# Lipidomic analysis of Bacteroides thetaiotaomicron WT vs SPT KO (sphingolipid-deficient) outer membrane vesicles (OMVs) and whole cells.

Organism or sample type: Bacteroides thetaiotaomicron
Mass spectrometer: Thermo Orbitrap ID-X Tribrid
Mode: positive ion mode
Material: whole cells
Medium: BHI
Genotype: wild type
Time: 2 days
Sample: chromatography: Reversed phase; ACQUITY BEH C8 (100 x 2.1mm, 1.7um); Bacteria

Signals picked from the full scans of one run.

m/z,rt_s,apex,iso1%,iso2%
1430.388,808,1.1e5,-,-
543.824,808,7.8e4,-,-
414.895,808,1.6e5,-,-
790.753,808,1.0e5,-,-
302.938,809,3.0e5,-,-
378.924,809,4.5e5,-,-
232.928,809,2.3e5,-,-
456.317,809,1.5e5,-,-
666.812,809,1.3e5,-,-
612.840,809,9.6e4,-,-
932.695,809,9.3e4,-,-
1014.696,809,8.4e4,-,-
689.470,809,7.6e4,-,-
700.810,810,1.8e5,-,-
768.798,810,1.3e5,-,-
696.782,810,8.8e4,-,-
508.882,810,3.8e5,-,-
665.796,810,9.1e4,-,-
554.463,810,3.5e5,-,-
450.873,810,1.5e5,-,-
760.799,810,1.2e5,-,-
796.770,810,1.2e5,-,-
398.884,810,1.1e5,-,-
542.821,811,5.8e5,-,-
624.824,811,4.1e5,-,-
452.870,811,2.8e5,-,-
454.867,811,2.2e5,-,-
748.764,811,1.6e5,-,-
430.872,811,1.0e5,-,-
622.801,811,7.8e4,-,-
386.923,811,2.5e5,-,-
632.823,811,2.2e5,-,-
644.802,811,1.3e5,-,-
576.815,811,1.2e5,-,-
884.740,811,1.1e5,-,-
912.712,811,1.0e5,-,-
762.780,811,1.0e5,-,-
770.774,811,8.0e4,-,-
530.837,811,2.7e5,-,-
638.840,811,2.3e5,-,-
586.831,811,1.3e5,-,-
670.497,811,1.2e5,-,-
617.816,811,1.1e5,-,-
563.815,811,8.2e4,-,-
740.767,812,3.2e5,-,-
232.928,812,1.8e5,-,-
297.924,812,1.0e5,-,-
1000.683,812,8.7e4,-,-
218.911,812,8.2e4,-,-
618.807,812,3.2e5,19,-
652.797,812,2.0e5,-,-
506.858,812,8.3e4,-,-
215.921,812,7.7e4,-,-
516.880,813,2.0e5,-,-
597.809,813,1.1e5,-,-
795.754,813,8.2e4,-,-
774.760,813,8.1e4,-,-
478.826,813,7.4e4,-,-
548.838,813,3.8e5,-,-
448.834,813,2.2e5,-,-
746.783,813,1.8e5,-,-
675.788,813,1.1e5,-,-
604.817,813,9.5e4,-,-
487.858,813,7.9e4,-,-
232.928,813,2.2e5,-,-
427.882,813,1.3e5,-,-
822.769,813,1.2e5,-,-
489.853,813,1.1e5,-,-
631.803,813,9.7e4,-,-
560.830,813,9.0e4,-,-
502.865,814,5.5e5,-,-
545.830,814,1.2e5,-,-
876.741,814,1.0e5,-,-
555.466,814,9.8e4,-,-
606.824,814,7.8e4,-,-
600.817,814,7.5e4,-,-
317.324,814,3.6e5,-,-
578.792,814,1.1e5,-,-
686.794,815,3.1e5,-,-
584.809,815,2.4e5,-,-
714.767,815,2.2e5,-,-
511.836,815,1.2e5,-,-
703.788,815,9.5e4,-,-
644.857,815,8.1e4,-,-
918.729,815,7.6e4,-,-
870.724,815,1.6e5,-,-
244.264,815,1.3e5,-,-
476.865,815,1.3e5,-,-
492.842,815,1.0e5,-,-
1027.767,815,9.3e4,87,-
878.722,815,8.4e4,-,-
592.808,815,1.3e5,-,-
662.788,815,1.0e5,-,-
792.746,815,7.4e4,-,-
678.796,816,3.4e5,-,-
362.886,816,2.3e5,-,-
552.837,816,1.2e5,-,-
290.925,816,9.5e4,-,-
651.810,816,9.4e4,-,-
743.775,816,8.9e4,-,-
